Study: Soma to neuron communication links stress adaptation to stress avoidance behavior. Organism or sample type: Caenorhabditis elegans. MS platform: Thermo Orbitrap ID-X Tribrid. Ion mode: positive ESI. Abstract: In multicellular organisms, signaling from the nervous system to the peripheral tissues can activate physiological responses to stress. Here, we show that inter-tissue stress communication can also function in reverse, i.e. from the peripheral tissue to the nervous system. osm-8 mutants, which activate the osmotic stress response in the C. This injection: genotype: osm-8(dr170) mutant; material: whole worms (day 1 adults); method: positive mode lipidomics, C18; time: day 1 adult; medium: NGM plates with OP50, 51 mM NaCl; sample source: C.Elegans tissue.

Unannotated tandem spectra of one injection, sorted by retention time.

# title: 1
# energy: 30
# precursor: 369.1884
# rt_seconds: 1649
Mass	I(rel)
62.6163	83
86.5699	76
136.4410	80
160.2558	87
170.4757	95
352.2610	100

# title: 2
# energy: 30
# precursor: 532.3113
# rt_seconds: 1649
Mass	I(rel)
82.2224	68
84.6385	73
88.1125	100
97.6501	74
112.2765	62
129.6219	63
337.9602	72
459.0925	75

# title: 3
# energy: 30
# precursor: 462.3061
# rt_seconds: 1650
Mass	I(rel)
59.0604	76
88.1119	92
92.9698	40
97.0650	72
101.0595	49
102.1277	100
113.0601	52
196.9907	40
205.2641	45
346.1771	45

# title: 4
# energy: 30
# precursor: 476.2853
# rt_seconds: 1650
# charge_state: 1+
Mass	I(rel)
59.0605	93
88.1117	100
102.1275	97
180.0538	73
229.1404	63
347.2976	69

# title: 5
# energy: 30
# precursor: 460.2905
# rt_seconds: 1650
Mass	I(rel)
88.1122	100
102.1272	56
118.9727	40
119.0856	57
148.1078	46

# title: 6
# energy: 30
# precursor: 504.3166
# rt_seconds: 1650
Mass	I(rel)
58.1598	32
88.1123	100
139.7944	29
168.2701	31
213.5539	32
233.9874	35
263.3989	28
283.4146	33

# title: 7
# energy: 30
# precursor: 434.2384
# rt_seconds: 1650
Mass	I(rel)
74.0963	100
87.9765	33
88.1124	82
137.9070	40

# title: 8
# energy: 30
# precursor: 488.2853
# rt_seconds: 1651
Mass	I(rel)
59.0602	41
88.1122	100
150.9949	26
259.9477	26

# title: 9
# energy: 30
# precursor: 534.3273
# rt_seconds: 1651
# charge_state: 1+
Mass	I(rel)
65.4276	75
70.2482	72
92.8096	74
99.0437	100
173.3031	68
266.9068	73

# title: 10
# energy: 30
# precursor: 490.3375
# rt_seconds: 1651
Mass	I(rel)
59.0604	26
60.9527	28
88.1121	100
97.0650	36
113.0606	31
123.0808	37
445.9283	29

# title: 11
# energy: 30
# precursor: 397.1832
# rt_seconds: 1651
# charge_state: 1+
Mass	I(rel)
51.0666	85
63.8744	89
65.8036	93
95.6196	86
106.4157	75
125.6092	78
237.7491	100

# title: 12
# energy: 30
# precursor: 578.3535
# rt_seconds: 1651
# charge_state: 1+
Mass	I(rel)
68.9265	86
73.0249	86
141.1091	83
142.0439	100
215.0942	91
530.4130	91

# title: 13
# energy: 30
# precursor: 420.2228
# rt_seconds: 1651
Mass	I(rel)
59.0605	63
74.0969	68
88.1120	76
99.0440	100
159.9381	56

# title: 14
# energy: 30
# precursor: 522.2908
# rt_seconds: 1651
Mass	I(rel)
88.1121	100
97.0646	94
123.0808	81
289.0855	59
491.1261	57
497.7636	64

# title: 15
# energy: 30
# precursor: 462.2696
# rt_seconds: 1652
Mass	I(rel)
69.0784	37
88.1121	100
97.0649	44
99.0439	45
101.0592	44
102.1276	72
356.4253	36

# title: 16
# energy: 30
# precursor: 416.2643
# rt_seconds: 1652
Mass	I(rel)
88.1122	100
88.3380	35
119.0852	31

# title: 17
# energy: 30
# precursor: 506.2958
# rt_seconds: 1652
Mass	I(rel)
59.0605	37
88.1121	100
99.0438	67
123.0801	44
171.1624	29

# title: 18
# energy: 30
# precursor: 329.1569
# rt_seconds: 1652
Mass	I(rel)
83.9627	89
100.9198	94
132.8498	86
150.8436	81
220.1930	84
249.0586	82
255.1237	100
275.0505	84

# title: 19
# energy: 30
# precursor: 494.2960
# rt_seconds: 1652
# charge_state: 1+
Mass	I(rel)
66.2523	90
80.7007	94
96.1413	95
112.4707	88
112.5359	92
114.2949	100
161.2258	100
377.3353	94

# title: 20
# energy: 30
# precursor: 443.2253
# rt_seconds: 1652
Mass	I(rel)
74.1984	60
91.8739	62
123.0415	100
128.3505	54

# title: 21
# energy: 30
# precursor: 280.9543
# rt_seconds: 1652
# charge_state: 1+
Mass	I(rel)
104.9924	100
149.9926	27
192.9778	24
266.7753	23

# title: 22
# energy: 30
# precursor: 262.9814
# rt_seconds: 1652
Mass	I(rel)
72.9022	21
104.9924	100
127.0748	26
165.0338	22
170.1631	27
202.9859	23
226.1370	25

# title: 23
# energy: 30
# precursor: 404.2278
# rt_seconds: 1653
Mass	I(rel)
88.1122	100
97.0648	55
112.0595	43
123.0812	40
154.8358	43

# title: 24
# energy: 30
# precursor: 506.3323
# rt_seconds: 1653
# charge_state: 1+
Mass	I(rel)
86.0801	53
88.1115	100
99.0439	71
115.0757	55

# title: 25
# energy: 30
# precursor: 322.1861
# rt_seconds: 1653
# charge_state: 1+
Mass	I(rel)
61.2320	99
63.6399	92
94.4901	100

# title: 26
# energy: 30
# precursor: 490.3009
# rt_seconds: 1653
Mass	I(rel)
59.0604	28
88.1119	100
95.0861	21
404.0515	20

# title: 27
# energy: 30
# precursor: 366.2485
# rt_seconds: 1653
Mass	I(rel)
51.2813	82
55.8895	83
59.0603	83
83.6649	89
97.5607	86
99.5572	100
143.6386	89

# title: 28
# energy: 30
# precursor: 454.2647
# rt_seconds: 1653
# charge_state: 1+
Mass	I(rel)
146.4113	93
173.9176	85
207.1495	97
261.4382	80
262.8981	100

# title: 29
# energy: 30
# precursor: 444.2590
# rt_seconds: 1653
Mass	I(rel)
54.2095	39
68.9333	39
88.1121	100
93.5145	46
144.4108	52

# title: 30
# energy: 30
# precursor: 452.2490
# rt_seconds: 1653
Mass	I(rel)
97.0649	94
128.5166	95
273.1721	100
306.8244	93
354.5084	98

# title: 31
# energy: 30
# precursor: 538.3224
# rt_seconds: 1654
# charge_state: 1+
Mass	I(rel)
74.0614	78
184.9619	100
306.0386	87
529.9221	91

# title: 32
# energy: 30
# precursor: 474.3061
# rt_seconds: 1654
Mass	I(rel)
59.0604	91
74.0966	75
88.1120	100
123.0808	51
360.1454	49

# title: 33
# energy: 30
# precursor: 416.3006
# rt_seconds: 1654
Mass	I(rel)
74.0964	43
81.3908	39
88.1118	100
293.8964	34

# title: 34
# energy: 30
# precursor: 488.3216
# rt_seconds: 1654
Mass	I(rel)
59.0604	33
72.6490	31
88.1118	100
98.6642	35
123.0802	37
138.8032	35
201.5536	43
352.6480	34

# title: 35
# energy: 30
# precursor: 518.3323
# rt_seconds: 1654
Mass	I(rel)
59.0603	50
88.1123	100
101.0594	50
102.1286	51
368.4243	42

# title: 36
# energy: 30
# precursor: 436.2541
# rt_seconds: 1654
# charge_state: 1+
Mass	I(rel)
74.0966	100
97.0644	89
99.0434	67
115.0752	53

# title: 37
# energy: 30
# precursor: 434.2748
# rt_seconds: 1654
Mass	I(rel)
52.1089	46
64.7969	48
74.0964	85
88.1121	100
107.6650	47
137.7184	48
157.2261	48
363.4935	57

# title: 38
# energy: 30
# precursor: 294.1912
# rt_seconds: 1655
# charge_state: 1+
Mass	I(rel)
54.3381	83
76.5823	89
105.4265	80
129.4853	95
181.1175	83
221.1159	100

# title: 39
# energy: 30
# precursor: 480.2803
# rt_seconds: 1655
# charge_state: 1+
Mass	I(rel)
57.8325	89
61.6626	99
79.9675	93
87.6470	100
203.1627	80
399.4277	94

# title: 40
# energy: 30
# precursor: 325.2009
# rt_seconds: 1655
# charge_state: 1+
Mass	I(rel)
50.2650	49
81.4133	57
107.6493	54
115.5250	62
123.0801	100
283.2160	50

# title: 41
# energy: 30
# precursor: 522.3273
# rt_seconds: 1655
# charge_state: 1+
Mass	I(rel)
66.9721	48
88.1120	100
97.0647	69
99.0441	81
147.1531	49
154.8633	45
292.1893	49

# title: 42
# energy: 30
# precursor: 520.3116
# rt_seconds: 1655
Mass	I(rel)
59.0603	45
76.9329	44
88.1119	100
102.0147	40
123.0807	66
310.1838	54

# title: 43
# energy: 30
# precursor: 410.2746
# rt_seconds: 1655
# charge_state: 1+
Mass	I(rel)
57.9221	100
79.0185	85
102.1272	89
378.0045	92

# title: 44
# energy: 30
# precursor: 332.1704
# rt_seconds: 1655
Mass	I(rel)
74.0958	50
110.9368	47
169.0868	100
268.0735	48

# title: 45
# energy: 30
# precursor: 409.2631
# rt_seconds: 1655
Mass	I(rel)
130.0492	99
170.9309	86
214.9376	79
264.8863	100

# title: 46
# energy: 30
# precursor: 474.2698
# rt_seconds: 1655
Mass	I(rel)
59.0601	44
74.0962	44
88.1123	100
93.0439	32
102.1273	41
273.0161	41
279.0367	39
444.7299	43

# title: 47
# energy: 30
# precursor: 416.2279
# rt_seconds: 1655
Mass	I(rel)
59.0604	35
68.9477	31
88.1121	100
218.1459	34

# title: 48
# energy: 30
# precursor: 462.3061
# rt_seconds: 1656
Mass	I(rel)
88.1119	100
97.0646	62
102.1279	63
113.0600	51
123.0795	54

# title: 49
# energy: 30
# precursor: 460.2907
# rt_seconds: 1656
Mass	I(rel)
59.0603	95
74.0964	76
88.1121	100
119.0850	60
123.0800	61
138.9034	63
160.9962	51
376.4637	55

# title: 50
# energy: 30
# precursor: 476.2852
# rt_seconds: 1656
Mass	I(rel)
59.0607	51
88.1121	100
102.1273	67
104.0242	48
113.0593	54
155.1686	45
235.9996	54

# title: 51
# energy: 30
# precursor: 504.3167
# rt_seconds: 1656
Mass	I(rel)
59.0604	53
88.1122	100
108.9602	39
161.8282	39
187.1642	42
264.2119	44

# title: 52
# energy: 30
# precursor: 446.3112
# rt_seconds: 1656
Mass	I(rel)
63.0179	26
88.1120	100
123.0809	43
123.8322	26
367.6794	29

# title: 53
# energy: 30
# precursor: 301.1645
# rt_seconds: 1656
Mass	I(rel)
71.6585	85
81.4702	89
96.2846	100
165.0467	83
276.0324	87

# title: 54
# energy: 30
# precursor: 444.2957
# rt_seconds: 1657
Mass	I(rel)
70.3556	46
88.1123	100
131.8309	46
388.1292	43

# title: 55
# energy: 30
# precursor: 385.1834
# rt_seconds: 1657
Mass	I(rel)
88.1123	74
97.0647	100
123.0415	65

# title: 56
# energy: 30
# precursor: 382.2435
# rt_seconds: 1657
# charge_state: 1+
Mass	I(rel)
54.5206	100
73.3092	90
122.2142	95
222.2780	82
272.4293	88

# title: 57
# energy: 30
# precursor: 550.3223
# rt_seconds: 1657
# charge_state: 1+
Mass	I(rel)
70.7198	72
73.3949	66
79.6933	64
88.1120	100
92.8314	78
101.4698	69
102.3518	61
126.9433	64
240.4409	76
277.1090	98

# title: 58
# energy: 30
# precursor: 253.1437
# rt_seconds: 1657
Mass	I(rel)
79.1766	88
102.2601	73
115.0745	100
181.1038	88
205.8262	82
241.5900	90

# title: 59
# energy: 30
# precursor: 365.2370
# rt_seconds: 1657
Mass	I(rel)
52.9025	88
72.0918	87
113.0606	93
149.0322	85
164.1444	100
203.9194	85

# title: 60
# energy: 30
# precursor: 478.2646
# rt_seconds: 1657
Mass	I(rel)
88.1121	84
97.0648	100
115.0756	95
150.0992	53
176.7828	70
330.8742	56
